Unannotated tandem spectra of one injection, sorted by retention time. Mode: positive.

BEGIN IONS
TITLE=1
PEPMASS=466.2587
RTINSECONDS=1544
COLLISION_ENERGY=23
333.938 100
220.281 96
302.167 86
88.978 85
98.938 85
167.888 78
55.975 75
END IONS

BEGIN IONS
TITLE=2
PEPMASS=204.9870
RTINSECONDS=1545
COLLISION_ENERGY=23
204.987 100
202.089 20
75.083 11
94.085 10
194.814 10
END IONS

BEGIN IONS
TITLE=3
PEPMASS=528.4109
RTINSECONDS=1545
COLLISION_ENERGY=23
120.277 100
304.623 99
124.034 87
79.917 85
64.215 81
239.934 80
70.249 80
END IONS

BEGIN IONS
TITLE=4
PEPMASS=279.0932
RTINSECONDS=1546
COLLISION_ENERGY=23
279.093 100
228.967 7
88.978 6
81.959 5
264.054 5
55.058 4
111.920 4
END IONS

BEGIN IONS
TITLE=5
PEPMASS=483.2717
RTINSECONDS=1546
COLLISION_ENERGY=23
202.089 100
88.978 72
478.068 57
66.091 56
END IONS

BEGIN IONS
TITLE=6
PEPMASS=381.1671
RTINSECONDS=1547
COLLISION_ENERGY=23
381.167 100
331.850 7
131.933 6
140.938 5
END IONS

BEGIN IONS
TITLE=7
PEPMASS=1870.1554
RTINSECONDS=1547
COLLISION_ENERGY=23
228.964 100
343.362 90
1040.146 80
742.552 77
988.676 74
584.384 72
286.604 66
243.805 64
532.609 63
312.623 59
END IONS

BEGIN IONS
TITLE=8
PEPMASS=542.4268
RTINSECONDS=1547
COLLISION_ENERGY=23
202.089 100
461.355 58
227.746 56
266.050 55
135.170 52
437.754 48
194.047 47
END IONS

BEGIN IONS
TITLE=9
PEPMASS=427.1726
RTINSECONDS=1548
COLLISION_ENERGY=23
228.966 100
427.173 97
243.857 24
290.713 21
103.896 20
61.967 20
END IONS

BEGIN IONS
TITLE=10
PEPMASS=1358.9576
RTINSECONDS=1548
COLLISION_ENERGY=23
1096.161 100
308.346 84
466.741 80
567.845 78
695.874 77
212.183 72
761.189 72
452.929 68
696.435 68
END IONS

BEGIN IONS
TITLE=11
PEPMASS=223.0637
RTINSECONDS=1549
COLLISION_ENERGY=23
223.063 100
137.869 20
175.789 20
107.118 19
END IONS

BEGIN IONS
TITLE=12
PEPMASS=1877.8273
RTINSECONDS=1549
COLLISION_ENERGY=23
202.089 100
236.073 86
1685.509 81
158.577 71
507.751 66
784.154 63
406.051 61
END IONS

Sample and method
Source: Homo sapiens
Acquired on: Thermo Orbitrap Exploris 240
Treatment: mock infection
Material: cultured fibroblast cells
Strain: HFF-hTERT fibroblasts
Time: 72 hours post infection
Sample: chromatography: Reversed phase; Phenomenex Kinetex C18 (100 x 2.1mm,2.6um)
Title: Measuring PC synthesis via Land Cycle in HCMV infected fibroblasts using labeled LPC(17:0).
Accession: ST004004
